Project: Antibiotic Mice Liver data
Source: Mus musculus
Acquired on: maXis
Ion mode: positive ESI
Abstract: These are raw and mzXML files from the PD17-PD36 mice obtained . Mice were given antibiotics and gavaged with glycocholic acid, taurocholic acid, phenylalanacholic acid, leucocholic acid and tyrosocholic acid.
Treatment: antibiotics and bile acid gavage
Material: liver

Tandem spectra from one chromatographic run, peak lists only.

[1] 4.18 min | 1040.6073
1034.597/0.13;1033.592/0.24;1032.594/0.49;1031.582/0.95;538.283/0.21;533.325/0.09;517.296/0.10;516.301/0.30;499.289/0.10;498.291/0.35;482.280/0.14;481.276/0.19;480.278/1.00;462.265/0.10

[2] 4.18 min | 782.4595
539.275/0.05;538.284/0.18;533.326/0.13;517.302/0.11;516.300/0.22;514.279/0.03;500.276/0.04;499.296/0.08;498.289/0.40;482.284/0.10;481.282/0.36;481.238/0.05;480.278/1.00;462.271/0.22

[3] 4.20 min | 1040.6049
1034.584/0.08;1033.590/0.20;1032.590/0.43;1031.592/0.54;538.282/0.09;533.318/0.10;517.306/0.17;516.297/0.30;499.293/0.18;498.286/0.32;482.284/0.07;481.281/0.26;480.277/1.00;462.270/0.12

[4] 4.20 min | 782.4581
539.287/0.04;538.282/0.17;534.328/0.04;533.327/0.08;517.305/0.05;516.298/0.20;500.280/0.04;499.296/0.08;498.288/0.38;482.274/0.09;481.281/0.37;480.277/1.00;463.271/0.09;462.264/0.15

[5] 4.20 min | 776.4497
517.304/0.02;516.298/0.09;500.290/0.02;499.291/0.07;498.288/0.23;482.279/0.10;481.280/0.32;480.277/1.00;464.269/0.02;463.269/0.07;462.266/0.21;355.263/0.03;337.251/0.03;126.022/0.03

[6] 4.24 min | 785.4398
539.283/0.08;538.277/0.23;534.333/0.04;533.336/0.08;517.307/0.11;516.299/0.23;500.286/0.05;499.284/0.11;498.286/0.31;482.274/0.10;481.283/0.32;480.277/1.00;463.261/0.05;462.269/0.20

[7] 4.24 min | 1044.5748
1034.600/0.06;1033.589/0.13;1032.590/0.35;1031.592/0.56;538.281/0.27;533.330/0.09;516.300/0.33;498.285/0.35;482.279/0.11;481.281/0.36;480.279/1.00;480.228/0.09;463.277/0.08;462.269/0.12

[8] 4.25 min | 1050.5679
1033.582/0.10;1032.600/0.17;1031.579/0.21;538.286/0.11;534.330/0.08;533.334/0.09;532.289/0.16;516.298/0.47;498.286/0.38;482.277/0.10;481.276/0.33;480.273/1.00;462.270/0.21;462.225/0.08

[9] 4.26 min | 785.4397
539.285/0.11;538.282/0.23;533.332/0.06;517.293/0.05;516.298/0.20;500.286/0.07;499.287/0.09;498.288/0.25;482.280/0.09;481.280/0.31;480.276/1.00;480.228/0.06;463.266/0.06;462.266/0.14

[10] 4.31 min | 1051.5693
1032.586/0.19;1031.593/0.36;538.277/0.16;534.327/0.09;533.307/0.22;532.290/0.22;517.301/0.11;516.298/0.22;514.278/0.12;498.286/0.23;496.275/0.11;481.280/0.31;480.278/1.00;462.269/0.23

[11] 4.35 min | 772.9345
516.294/0.06;514.285/0.28;499.283/0.06;498.284/0.22;497.277/0.24;496.271/1.00;482.274/0.07;481.279/0.19;480.275/0.56;479.263/0.07;478.264/0.24;462.267/0.15;460.254/0.09;126.020/0.09

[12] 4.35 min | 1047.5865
536.266/0.19;533.307/0.16;532.295/0.23;516.294/0.12;515.286/0.18;514.284/0.67;498.275/0.20;497.275/0.29;496.271/1.00;481.281/0.15;480.278/0.27;479.262/0.19;478.264/0.58;462.266/0.10

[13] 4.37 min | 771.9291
516.296/0.12;514.287/0.19;499.286/0.07;498.282/0.32;497.278/0.23;496.272/1.00;482.281/0.07;481.283/0.20;480.277/0.74;479.268/0.07;478.263/0.17;463.271/0.15;462.267/0.47;460.249/0.11

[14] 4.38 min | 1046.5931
1031.588/0.18;1030.580/0.24;1029.569/0.23;532.308/0.22;531.308/0.69;516.296/0.22;515.285/0.25;514.288/0.42;498.288/0.16;497.281/0.20;496.274/1.00;480.271/0.50;478.262/0.16;462.259/0.17

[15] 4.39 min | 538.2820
536.234/0.06;519.308/0.06;518.258/0.06;502.249/0.16;413.262/0.06;411.245/0.09;395.261/0.04;394.269/0.05;319.237/0.05;300.163/0.04;187.146/0.05;159.118/0.05;150.005/0.11;148.003/1.00

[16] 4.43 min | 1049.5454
1029.492/0.09;536.262/0.11;520.264/0.13;518.255/0.27;516.289/0.13;514.280/0.11;498.284/0.20;497.280/0.27;496.268/1.00;496.204/0.07;481.275/0.08;480.278/0.18;478.263/0.15;460.245/0.08

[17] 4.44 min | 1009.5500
886.548/0.06;516.305/0.06;499.293/0.15;498.292/0.68;497.271/0.20;496.271/1.00;481.285/0.09;480.276/0.30;478.265/0.13;463.274/0.08;462.270/0.17;386.201/0.05;213.165/0.04;126.021/0.10

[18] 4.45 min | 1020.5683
1017.583/0.24;1013.593/0.25;517.305/0.41;516.296/1.00;514.279/0.58;500.292/0.37;499.285/0.31;498.285/0.78;496.272/0.49;481.281/0.27;480.273/0.59;478.260/0.28;462.267/0.66;460.251/0.28

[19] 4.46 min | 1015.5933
517.302/0.09;516.297/0.31;514.282/0.08;499.291/0.18;498.287/0.63;482.282/0.08;481.280/0.22;480.277/0.69;478.263/0.10;465.283/0.06;464.277/0.26;463.270/0.27;462.266/1.00;337.252/0.07

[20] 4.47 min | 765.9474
518.298/0.04;517.300/0.10;516.297/0.40;514.284/0.04;500.288/0.06;499.289/0.21;498.288/0.73;482.278/0.08;481.279/0.21;480.277/0.73;464.279/0.19;463.268/0.33;462.265/1.00;337.252/0.09

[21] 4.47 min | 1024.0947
1017.601/0.14;1016.596/0.31;1015.592/0.52;518.293/0.08;517.303/0.31;516.298/1.00;514.281/0.07;500.289/0.08;499.287/0.26;498.286/0.87;481.279/0.15;480.277/0.40;463.274/0.11;462.266/0.22

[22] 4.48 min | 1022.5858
1018.599/0.08;1017.603/0.11;1016.601/0.32;1015.596/0.44;518.297/0.16;517.302/0.30;516.297/1.00;500.289/0.08;499.289/0.30;498.286/0.84;481.281/0.17;480.278/0.42;463.266/0.09;462.270/0.25

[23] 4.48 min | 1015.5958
1015.588/0.05;517.300/0.10;516.300/0.38;500.299/0.05;499.288/0.19;498.286/0.73;482.280/0.05;481.281/0.24;480.277/0.83;465.278/0.04;464.283/0.14;463.270/0.35;462.265/1.00;337.252/0.10

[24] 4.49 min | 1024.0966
1017.586/0.13;1016.603/0.21;1015.594/0.32;518.301/0.23;517.295/0.28;516.298/1.00;500.291/0.08;499.287/0.21;498.289/0.99;481.280/0.25;480.280/0.45;463.274/0.09;462.267/0.37;337.253/0.08

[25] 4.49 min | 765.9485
517.301/0.10;516.299/0.34;500.287/0.08;499.295/0.20;498.287/0.66;482.280/0.10;481.280/0.19;480.279/0.60;465.289/0.06;464.282/0.17;463.270/0.30;463.227/0.04;462.267/1.00;337.249/0.06

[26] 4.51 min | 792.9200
538.281/0.18;518.280/0.11;517.311/0.10;516.295/0.28;500.270/0.06;499.281/0.19;498.286/0.55;481.288/0.11;480.279/0.62;464.270/0.16;463.266/0.36;462.265/1.00;462.203/0.06;337.260/0.12

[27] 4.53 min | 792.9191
554.257/0.07;538.277/0.16;517.300/0.10;516.300/0.25;499.290/0.11;498.284/0.52;482.282/0.13;481.289/0.21;480.275/0.64;480.210/0.06;464.263/0.16;463.265/0.40;462.271/1.00;337.255/0.17

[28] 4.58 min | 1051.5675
1034.611/0.08;1033.602/0.30;1032.605/0.43;1031.598/1.00;534.331/0.16;533.324/0.38;517.309/0.21;516.297/0.83;499.299/0.22;498.286/0.53;481.281/0.10;480.279/0.40;463.268/0.14;462.266/0.29

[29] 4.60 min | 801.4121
534.190/0.12;516.305/0.18;516.232/0.07;516.189/0.15;499.295/0.22;498.296/0.34;482.276/0.11;481.283/0.16;480.276/0.59;464.271/0.15;463.270/0.32;462.265/1.00;338.248/0.09;337.258/0.16

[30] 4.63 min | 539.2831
520.270/0.09;502.257/0.15;485.257/0.13;484.253/0.16;413.267/0.18;395.259/0.20;377.250/0.06;359.230/0.05;338.255/0.08;337.255/0.09;227.138/0.10;211.145/0.06;148.004/1.00;126.024/0.05

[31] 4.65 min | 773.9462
518.305/0.03;517.303/0.10;516.300/0.40;500.287/0.06;499.292/0.20;498.289/0.72;482.279/0.06;481.281/0.21;480.278/0.68;464.270/0.08;463.270/0.29;462.268/1.00;338.254/0.02;337.252/0.08

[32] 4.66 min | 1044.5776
1034.592/0.19;1033.608/0.24;1032.587/0.57;1031.588/1.00;538.281/0.14;534.321/0.10;533.327/0.47;517.304/0.19;516.295/0.65;499.292/0.11;498.287/0.53;481.272/0.12;480.283/0.22;462.267/0.20

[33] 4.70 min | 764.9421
538.273/0.06;516.298/0.29;500.303/0.06;499.292/0.12;498.285/0.51;498.217/0.06;482.279/0.06;481.331/0.08;481.289/0.15;480.279/0.74;464.281/0.07;463.265/0.24;462.267/1.00;120.071/0.09

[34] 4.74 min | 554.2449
554.247/1.00;537.238/0.07;536.234/0.34;518.227/0.08;502.263/0.10;500.205/0.10;484.246/0.06;413.252/0.08;396.256/0.05;395.254/0.07;255.187/0.05;148.006/0.15;110.070/0.05;106.051/0.07

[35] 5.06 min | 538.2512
538.250/1.00;529.243/0.04;521.253/0.08;520.234/0.34;518.205/0.04;512.251/0.05;503.235/0.08;502.238/0.08;393.297/0.04;327.309/0.04;187.075/0.04;148.002/0.05;147.121/0.04;84.081/0.05

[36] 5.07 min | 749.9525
501.309/0.03;500.306/0.06;484.297/0.04;483.298/0.08;482.294/0.33;467.275/0.03;466.286/0.10;465.288/0.34;464.281/1.00;464.172/0.02;462.265/0.02;339.274/0.03

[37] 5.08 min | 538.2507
538.248/1.00;536.233/0.15;529.211/0.05;521.253/0.12;521.209/0.05;520.240/0.40;520.201/0.12;518.201/0.04;503.233/0.04;502.232/0.17;486.251/0.05;484.189/0.04;213.161/0.07;148.002/0.07

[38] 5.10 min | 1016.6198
1000.602/0.29;999.597/0.48;517.324/0.36;516.296/0.20;501.310/0.18;500.304/0.75;498.287/0.21;484.297/0.21;483.296/0.27;482.293/0.93;480.282/0.12;465.285/0.38;464.281/1.00;462.270/0.19

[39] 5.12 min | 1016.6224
1001.603/0.19;1000.610/0.25;999.597/0.59;522.289/0.22;517.328/0.34;516.295/0.37;501.312/0.19;500.302/0.81;498.295/0.25;483.294/0.37;482.291/0.83;465.288/0.36;464.282/1.00;462.270/0.22

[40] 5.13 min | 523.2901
502.192/0.04;489.276/0.04;488.256/0.04;487.267/0.10;486.260/0.43;378.278/0.08;361.253/0.06;285.174/0.04;191.107/0.04;189.125/0.04;151.073/0.06;149.999/0.04;148.004/1.00;126.022/0.04

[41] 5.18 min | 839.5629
433.279/0.08;432.284/0.29;431.276/1.00;337.252/0.07;300.172/0.07;254.152/0.07;251.156/0.08;245.127/0.08;235.115/0.08;200.136/0.09;159.086/0.08;130.103/0.10;120.082/0.19;110.070/0.07

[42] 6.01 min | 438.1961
438.196/1.00;394.965/0.19;303.119/0.51;248.018/0.18;246.134/0.16;161.128/0.20;147.116/0.33;93.073/0.15;84.048/0.21

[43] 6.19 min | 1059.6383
1059.633/0.21;1057.612/0.07;564.302/0.09;556.310/0.07;543.324/0.36;542.325/1.00;541.313/0.12;540.303/0.21;519.326/0.32;518.325/0.84;500.324/0.06;184.073/0.20;120.079/0.06;104.107/0.12

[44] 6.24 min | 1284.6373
689.349/0.09;688.350/0.13;670.341/0.05;666.344/0.06;665.344/0.33;664.346/1.00;646.331/0.18;628.328/0.14;610.323/0.05;580.294/0.18;495.312/0.08;494.319/0.19;206.105/0.07;104.108/0.07

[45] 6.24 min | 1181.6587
664.341/0.02;518.329/0.04;517.306/0.03;516.304/0.12;496.325/0.03;495.325/0.21;494.324/1.00;184.076/0.03;104.106/0.03

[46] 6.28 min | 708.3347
505.235/0.10;362.282/0.07;361.270/0.27;232.080/0.25;215.079/0.08;214.071/0.80;214.033/0.07;197.060/0.15;196.059/0.56;168.066/0.11;166.050/1.00;150.053/0.13;122.054/0.07;120.043/0.10

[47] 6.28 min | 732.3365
648.286/0.09;386.289/0.07;385.274/0.28;250.106/0.08;232.079/0.20;215.074/0.10;214.071/1.00;196.059/0.45;184.072/0.09;166.049/0.79;160.063/0.09;126.045/0.07;120.048/0.07;105.073/0.07

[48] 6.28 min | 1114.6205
570.288/0.15;568.263/0.07;496.331/0.07;495.330/0.30;494.323/1.00;494.246/0.04;479.294/0.04;386.279/0.05;385.272/0.09;361.273/0.22;337.275/0.06;207.995/0.05;184.072/0.08;86.095/0.05

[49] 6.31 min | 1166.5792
665.375/0.06;664.333/0.09;646.333/0.07;643.278/0.05;549.277/0.08;548.293/0.13;547.286/0.16;546.284/0.36;502.287/0.06;385.272/0.09;363.281/0.07;362.273/0.25;361.274/1.00;269.225/0.06

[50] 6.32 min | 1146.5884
528.297/0.03;527.293/0.19;526.293/0.65;524.278/0.16;387.287/0.05;386.276/0.27;385.274/1.00;385.226/0.02;361.268/0.10;216.065/0.04

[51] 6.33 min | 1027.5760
527.305/0.18;526.288/0.44;524.275/0.07;502.295/0.23;502.260/0.08;500.289/0.07;386.275/0.22;385.273/1.00;385.221/0.11;362.278/0.24;361.272/0.70;361.231/0.11;215.130/0.07;171.103/0.09

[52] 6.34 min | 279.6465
240.098/0.37;216.977/0.12;198.968/0.13;186.076/0.06;184.074/1.00;181.027/0.21;180.956/0.09;162.946/0.09;131.003/0.13;124.999/0.67;112.992/0.10;110.976/0.07;104.105/0.20;86.097/0.07

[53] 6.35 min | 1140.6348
522.348/0.05;521.343/0.31;520.339/1.00;185.078/0.03;184.073/0.50

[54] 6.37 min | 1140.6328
1137.663/0.07;1136.676/0.10;1135.673/0.04;616.346/0.05;570.345/0.09;569.342/0.37;568.339/0.59;544.340/0.05;522.347/0.03;521.345/0.31;520.339/0.92;186.077/0.03;185.075/0.09;184.073/1.00

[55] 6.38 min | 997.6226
568.332/0.02;544.334/0.03;522.348/0.05;521.344/0.26;520.340/0.93;520.275/0.05;502.296/0.03;482.330/0.03;478.293/0.03;185.075/0.05;184.073/1.00

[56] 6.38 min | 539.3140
497.194/0.03;483.249/0.19;359.257/0.02;337.272/0.05;240.099/0.02;185.073/0.03;184.072/1.00;146.981/0.17;104.109/0.05

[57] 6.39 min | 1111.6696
1111.670/0.38;570.346/0.05;569.342/0.30;568.339/0.94;550.328/0.02;546.344/0.05;545.343/0.27;544.338/1.00;526.324/0.02;185.076/0.05;184.072/0.96

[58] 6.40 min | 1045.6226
568.339/0.04;546.344/0.06;545.344/0.30;544.339/1.00;544.262/0.03;526.323/0.02;521.344/0.06;520.339/0.18;503.297/0.06;502.293/0.28;484.282/0.03;361.271/0.06;185.074/0.05;184.073/0.72

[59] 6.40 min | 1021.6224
569.340/0.04;568.335/0.07;544.339/0.17;526.282/0.05;524.269/0.04;522.349/0.07;521.338/0.16;520.337/0.57;502.291/0.08;494.317/0.04;478.295/0.03;361.280/0.04;185.077/0.04;184.072/1.00

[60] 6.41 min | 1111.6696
591.316/0.04;590.305/0.05;570.276/0.07;569.336/0.11;568.343/0.41;568.245/0.04;566.316/0.08;545.340/0.15;544.341/0.58;542.319/0.03;520.330/0.03;185.075/0.12;184.073/1.00;104.108/0.05
